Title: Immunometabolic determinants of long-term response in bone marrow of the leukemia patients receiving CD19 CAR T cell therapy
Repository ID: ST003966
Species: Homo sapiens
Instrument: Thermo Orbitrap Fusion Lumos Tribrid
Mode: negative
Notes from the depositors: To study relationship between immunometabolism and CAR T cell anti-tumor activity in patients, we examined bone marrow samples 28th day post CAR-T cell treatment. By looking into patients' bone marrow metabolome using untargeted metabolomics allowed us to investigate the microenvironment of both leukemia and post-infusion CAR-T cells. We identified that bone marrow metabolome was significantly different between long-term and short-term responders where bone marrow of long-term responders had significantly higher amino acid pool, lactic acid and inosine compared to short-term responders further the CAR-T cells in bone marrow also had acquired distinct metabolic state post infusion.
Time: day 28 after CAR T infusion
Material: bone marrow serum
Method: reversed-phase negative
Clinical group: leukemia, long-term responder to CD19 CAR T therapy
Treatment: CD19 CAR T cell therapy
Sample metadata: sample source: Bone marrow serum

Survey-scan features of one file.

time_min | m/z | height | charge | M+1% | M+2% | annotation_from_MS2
7.38 | 482.0698 | 3.9e6 | 1 | 23 | 7 |
7.38 | 504.0519 | 1.6e6 | 1 | 24 | - |
7.39 | 294.0552 | 3.9e8 | 1 | 14 | 4 | C12H12N3O4S-
7.39 | 198.0230 | 1.7e7 | 1 | 9 | 4 | C8H8NO3S-
7.39 | 589.1184 | 1.6e7 | 1 | 27 | 10 | C24H25N6O8S2-
7.39 | 611.1004 | 9.5e6 | 1 | 29 | 11 | C24H24N6NaO8S2-
7.39 | 362.0429 | 4.0e6 | 1 | 12 | 3 | C13H13N3NaO6S-
7.39 | 134.0611 | 3.1e6 | 1 | 8 | - | C8H8NO-
7.39 | 625.0953 | 3.1e6 | 1 | 31 | 36 | C24H26ClN6O8S2-
7.40 | 541.2656 | 1.7e6 | 1 | 32 | - | C27H41O11-
7.43 | 331.1301 | 1.6e6 | 1 | 19 | - | C17H19N2O5-
7.45 | 352.0574 | 2.8e6 | 1 | 16 | - | 4'-O-Demethyl pantoprazole sulfide, C15H13F2N3O3S [M-H]-
7.46 | 631.1886 | 1.2e7 | 1 | 30 | 8 | C27H35O17-
7.50 | 539.2501 | 2.2e6 | 1 | 32 | - | C27H39O11-
7.50 | 875.3549 | 1.5e6 | 1 | 48 | - |
7.55 | 385.1689 | 5.7e6 | 1 | 21 | 4 |
7.59 | 462.1774 | 1.4e6 | 1 | 24 | - | C23H28NO9-
7.59 | 331.1301 | 2.2e6 | 1 | 19 | - | C17H19N2O5-
7.68 | 261.0150 | 5.3e6 | 1 | 8 | - |
7.69 | 541.2656 | 1.5e6 | 1 | 31 | - |
7.70 | 201.1132 | 2.8e6 | 1 | 11 | - | C10H17O4-
7.75 | 441.1769 | 1.0e7 | 1 | 23 | 4 | C21H29O10-
7.78 | 624.3395 | 3.5e6 | 1 | 38 | 9 | C32H50NO11-
7.78 | 407.2078 | 1.5e6 | 1 | 25 | - | Hydrocortisone, C21H30O5 [M+HCOO]-
7.80 | 455.1561 | 9.4e7 | 1 | 24 | 4 | C21H27O11-
7.80 | 477.1378 | 7.9e6 | 1 | 23 | 5 | C21H26NaO11-
7.80 | 508.0673 | 1.5e6 | 1 | 42 | - |
7.80 | 537.2706 | 1.5e6 | 1 | 33 | - |
7.82 | 432.0145 | 1.7e6 | 1 | 21 | - |
7.83 | 441.1769 | 4.5e6 | 1 | 22 | 4 |
7.83 | 527.2135 | 2.4e6 | 1 | 29 | - | C25H35O12-
7.84 | 583.2564 | 1.9e7 | 1 | 37 | 8 |
7.84 | 398.0628 | 3.4e6 | 1 | 17 | - | C16H14F2N3O5S-
7.84 | 605.2388 | 1.9e6 | 1 | 37 | - |
7.87 | 624.3395 | 2.5e6 | 1 | 32 | - | C32H50NO11-
7.90 | 253.1346 | 2.3e6 | 1 | 20 | - |
7.91 | 201.0227 | 2.0e6 | 1 | 16 | - |
7.96 | 415.1978 | 1.7e6 | 1 | 23 | - | C20H31O9-
7.97 | 175.0248 | 1.9e6 | 1 | 5 | - | C6H7O6-
8.01 | 455.1561 | 1.4e8 | 1 | 24 | 5 | C21H27O11-
8.01 | 477.1379 | 1.4e7 | 1 | 24 | 4 | C21H26NaO11-
8.01 | 555.0808 | 2.2e6 | 1 | 34 | 20 |
8.01 | 253.1082 | 2.1e6 | - | - | - | C13H17O5-
8.01 | 508.0675 | 1.9e6 | 1 | 43 | 8 |
8.01 | 911.3193 | 1.7e6 | 1 | 48 | - |
8.01 | 253.1346 | 1.6e6 | - | - | - |
8.01 | 259.0010 | 1.4e6 | 1 | 8 | - |
8.02 | 521.1335 | 1.9e6 | 1 | 22 | 14 |
8.16 | 601.2145 | 1.8e6 | 1 | 30 | - | C27H37O15-
8.19 | 613.3598 | 5.0e6 | 1 | 36 | 8 | C32H53O11-
8.20 | 242.1762 | 7.2e6 | 1 | 13 | - | C13H24NO3-
8.22 | 383.1533 | 5.5e6 | 1 | 22 | 4 |
8.23 | 567.3175 | 3.6e6 | 1 | 34 | 8 |
8.24 | 624.3394 | 1.1e7 | 1 | 34 | 7 | C32H50NO11-
8.25 | 313.1196 | 2.2e6 | 1 | 18 | - | C17H17N2O4-
8.26 | 627.3755 | 2.3e6 | 1 | 37 | - | C33H55O11-
8.27 | 279.0071 | 1.9e6 | 1 | 7 | - |
8.29 | 511.2912 | 1.2e7 | 1 | 29 | 6 | C27H43O9-
8.30 | 464.3018 | 5.3e6 | 1 | 29 | - |
8.32 | 448.3072 | 1.2e7 | 1 | 28 | 5 |
8.32 | 641.3549 | 1.4e6 | 1 | 40 | - |
8.33 | 603.2300 | 4.0e6 | 1 | 31 | 8 | C27H39O15-
8.36 | 239.0925 | 2.0e7 | 1 | 13 | - | C12H15O5-
8.36 | 246.9811 | 4.3e6 | 1 | 6 | - |
8.36 | 195.1026 | 2.9e6 | - | - | - | C11H15O3-
8.38 | 229.1445 | 2.9e6 | - | - | - |
8.39 | 875.3547 | 3.9e7 | 1 | 50 | 14 |
8.39 | 943.3421 | 2.1e6 | 1 | 52 | - |
8.39 | 621.4016 | 1.9e6 | 1 | 37 | - |
8.39 | 624.3399 | 1.5e6 | - | - | - | C32H50NO11-
8.40 | 627.3757 | 8.6e6 | 1 | 37 | 9 | C33H55O11-
8.41 | 241.1446 | 2.2e6 | - | - | - |
8.41 | 539.2500 | 1.5e6 | 1 | 30 | - | C27H39O11-
8.42 | 264.9914 | 3.5e6 | 1 | 5 | - |
8.42 | 313.1196 | 3.2e6 | - | - | - | C17H17N2O4-
8.42 | 506.3251 | 1.9e6 | - | - | - |
8.43 | 514.3022 | 3.5e6 | 1 | 27 | - | C26H44NO9-
8.45 | 455.2290 | 3.7e6 | 1 | 24 | - | C23H35O9-
8.47 | 296.9980 | 3.0e6 | - | - | - |
8.50 | 301.1195 | 1.6e6 | - | - | - |
8.51 | 566.3463 | 7.2e6 | 1 | 31 | - | LPC 18:1, C26H52NO7P [M+HCOO]-
8.51 | 581.2407 | 6.7e6 | 1 | 36 | 8 |
8.51 | 480.3097 | 2.6e6 | - | - | - | C23H47NO7P-
8.51 | 497.2759 | 1.9e6 | 1 | 27 | - | C26H41O9-
8.52 | 509.2756 | 5.3e6 | 1 | 32 | - | C27H41O9-
8.54 | 587.2352 | 1.5e6 | 1 | 28 | - | C27H39O14-
8.56 | 278.9878 | 1.5e6 | - | - | - |
8.57 | 540.3309 | 9.1e6 | 1 | 26 | - |
8.57 | 213.0226 | 1.6e6 | - | - | - | C9H9O4S-
8.60 | 469.1716 | 1.9e7 | 1 | 25 | 4 | C22H29O11-
8.61 | 528.2637 | 1.3e7 | 1 | 30 | 5 |
8.61 | 625.3596 | 2.4e6 | 1 | 37 | - |
8.61 | 550.2457 | 1.6e6 | 1 | 31 | - | C26H41NNaO8S-
8.62 | 279.1235 | 3.1e8 | 1 | 17 | 2 | C15H19O5-
8.62 | 151.0401 | 3.3e7 | 1 | 9 | - | C8H7O3-
8.62 | 301.1058 | 2.4e7 | 1 | 16 | - | C15H18NaO5-
8.62 | 107.0502 | 1.1e7 | 1 | 8 | - | C7H7O-
8.62 | 603.2193 | 6.5e6 | 1 | 32 | - |
8.62 | 612.1670 | 5.5e6 | 1 | 55 | - |
8.62 | 379.0488 | 3.7e6 | - | - | - |
8.62 | 800.4720 | 2.6e6 | 1 | 54 | 16 |
8.62 | 615.1752 | 2.3e6 | - | - | - |
8.62 | 424.0466 | 1.9e6 | 1 | 21 | - |
8.63 | 581.2369 | 8.2e6 | 1 | 31 | - | C25H42O13P-
8.63 | 774.4565 | 4.0e6 | 1 | 38 | - |
8.63 | 790.4515 | 3.5e6 | 1 | 41 | - |
8.63 | 597.2028 | 2.8e6 | - | - | - |
8.63 | 625.2014 | 1.9e6 | - | - | - |
8.64 | 240.9906 | 2.9e6 | - | - | - |
8.64 | 291.0074 | 1.9e6 | 1 | 10 | - |
8.65 | 556.3255 | 7.7e6 | 1 | 30 | 5 |
8.65 | 496.3044 | 1.5e6 | 1 | 30 | - |
8.65 | 193.0870 | 1.4e6 | - | - | - |
8.66 | 567.3175 | 1.5e7 | 1 | 34 | 8 |
8.66 | 611.3806 | 3.5e6 | 1 | 34 | - | C33H55O10-
8.66 | 589.2999 | 1.5e6 | 1 | 30 | - |
8.67 | 631.2417 | 3.3e6 | 1 | 37 | - |
8.67 | 505.2081 | 1.7e6 | - | - | - |
8.68 | 243.1602 | 2.0e6 | - | - | - |
8.70 | 625.3600 | 6.5e6 | 1 | 36 | 8 | C33H53O11-
8.70 | 256.9854 | 4.5e6 | - | - | - |
8.71 | 174.9561 | 1.6e6 | - | - | - |
8.71 | 258.9812 | 1.4e6 | - | - | - |
8.73 | 305.0035 | 1.6e6 | - | - | - |
8.74 | 253.1445 | 2.3e6 | - | - | - |
8.74 | 209.1546 | 1.9e6 | - | - | - |
8.75 | 255.1602 | 1.4e6 | - | - | - |
8.81 | 459.2603 | 1.6e6 | - | - | - |
8.82 | 611.3805 | 3.3e6 | 1 | 33 | 9 | C33H55O10-
8.83 | 448.3071 | 3.1e7 | 1 | 29 | 5 |
8.83 | 425.1820 | 2.1e7 | 1 | 22 | 3 |
8.83 | 607.3494 | 7.9e6 | 1 | 37 | - |
8.83 | 516.2943 | 2.0e6 | 1 | 46 | - |
8.83 | 493.1693 | 1.7e6 | 1 | 26 | - |
8.83 | 391.2854 | 1.6e6 | - | - | - |
8.84 | 413.2007 | 2.3e6 | 1 | 22 | - |
8.84 | 314.9888 | 2.2e6 | - | - | - |
8.85 | 478.1985 | 1.5e6 | - | - | - | C26H28N3O6-
8.86 | 323.0136 | 2.1e6 | - | - | - |
8.87 | 274.9759 | 2.9e6 | - | - | - |
8.90 | 447.2603 | 4.2e6 | 1 | 22 | - | C22H39O9-
8.96 | 293.1760 | 5.7e6 | 1 | 19 | - |
8.96 | 236.1054 | 1.9e6 | - | - | - |
8.97 | 207.1390 | 5.3e6 | 1 | 15 | - |
8.97 | 257.1758 | 4.8e6 | - | - | - | C14H25O4-
8.98 | 625.3602 | 3.3e6 | 1 | 37 | - | C33H53O11-
8.98 | 308.9981 | 1.7e6 | - | - | - |
8.99 | 247.0000 | 1.4e6 | - | - | - |
9.01 | 355.0198 | 1.8e6 | - | - | - |
9.02 | 267.1237 | 6.9e6 | 1 | 14 | - | C14H19O5-
9.02 | 374.2449 | 4.7e6 | 1 | 21 | - |
9.02 | 420.2509 | 2.0e6 | - | - | - |
9.04 | 507.2236 | 6.9e6 | 1 | 31 | - | C26H35O10-
9.04 | 481.2810 | 2.0e6 | 1 | 28 | - | C26H41O8-
9.07 | 497.2759 | 1.1e7 | 1 | 29 | - | C26H41O9-
9.08 | 519.2588 | 1.6e6 | - | - | - |
9.09 | 376.2258 | 2.3e6 | - | - | - | C18H35NO5P-
9.12 | 341.0041 | 2.0e6 | - | - | - |
9.14 | 449.3277 | 3.5e6 | 1 | 33 | - |
9.14 | 495.3328 | 2.0e6 | - | - | - |
9.14 | 239.1289 | 1.4e6 | - | - | - | C13H19O4-
9.19 | 473.2759 | 9.6e6 | 1 | 26 | - | C24H41O9-
9.25 | 293.1760 | 2.5e6 | - | - | - | C17H25O4-
9.26 | 283.1913 | 3.1e6 | 1 | 15 | - |
9.27 | 194.0822 | 5.9e6 | - | - | - |
9.28 | 231.0218 | 6.6e6 | - | - | - | C13H8ClO2-
9.28 | 233.0189 | 2.1e6 | - | - | - |
9.28 | 317.0588 | 1.6e6 | - | - | - |
9.33 | 319.1917 | 7.3e6 | 1 | 18 | - | C19H27O4-
9.33 | 411.2030 | 1.8e6 | - | - | - | C21H31O8-
9.34 | 397.2233 | 6.1e6 | 1 | 22 | - | C21H33O7-
9.35 | 441.0707 | 1.8e6 | - | - | - |
9.35 | 165.0557 | 1.7e6 | - | - | - | C9H9O3-
9.35 | 361.1269 | 1.4e6 | - | - | - |
9.39 | 331.1917 | 2.8e6 | - | - | - |
9.40 | 391.2855 | 1.8e6 | - | - | - |
9.40 | 437.2914 | 1.4e6 | - | - | - |
9.43 | 475.2916 | 2.7e6 | 1 | 25 | - | C24H43O9-
9.43 | 554.3465 | 2.5e6 | 1 | 30 | - |
9.46 | 311.1689 | 1.4e6 | - | - | - | C17H27O3S-
9.47 | 609.3651 | 3.4e6 | 1 | 38 | - |
9.48 | 321.2073 | 3.8e6 | 1 | 22 | - |
9.50 | 309.2074 | 4.8e6 | 1 | 18 | - |
9.50 | 447.2758 | 2.8e6 | - | - | - |
9.51 | 285.2070 | 6.5e6 | - | - | - |
9.51 | 333.2073 | 3.7e6 | 1 | 24 | - |
9.51 | 378.2415 | 3.2e6 | 1 | 21 | - |
9.52 | 498.2630 | 4.7e6 | - | - | - | LPE 20:5, C25H42NO7P [M-H]-
9.53 | 591.3547 | 1.8e6 | 1 | 39 | - | C33H51O9-
9.63 | 526.3516 | 1.4e6 | 1 | 34 | - | C25H53NO8P-
9.71 | 586.3155 | 1.7e7 | 1 | 31 | 8 | LPC 20:5, C28H48NO7P [M+HCOO]-
9.71 | 526.2940 | 3.8e6 | 1 | 33 | - | C27H45NO7P-
9.73 | 449.2549 | 1.1e7 | 1 | 25 | 5 |
9.76 | 311.2230 | 1.2e7 | 1 | 20 | - |
9.76 | 239.0674 | 4.2e6 | - | - | - | C10H11N2O5-
9.78 | 429.3014 | 4.2e6 | 1 | 28 | - | C27H41O4-
9.78 | 528.2639 | 2.4e6 | 1 | 31 | - |
9.78 | 476.2786 | 1.5e6 | - | - | - | C23H44NO7P [M-H]-
9.79 | 524.2784 | 3.5e7 | 1 | 31 | - |
9.79 | 592.2663 | 1.7e6 | - | - | - |
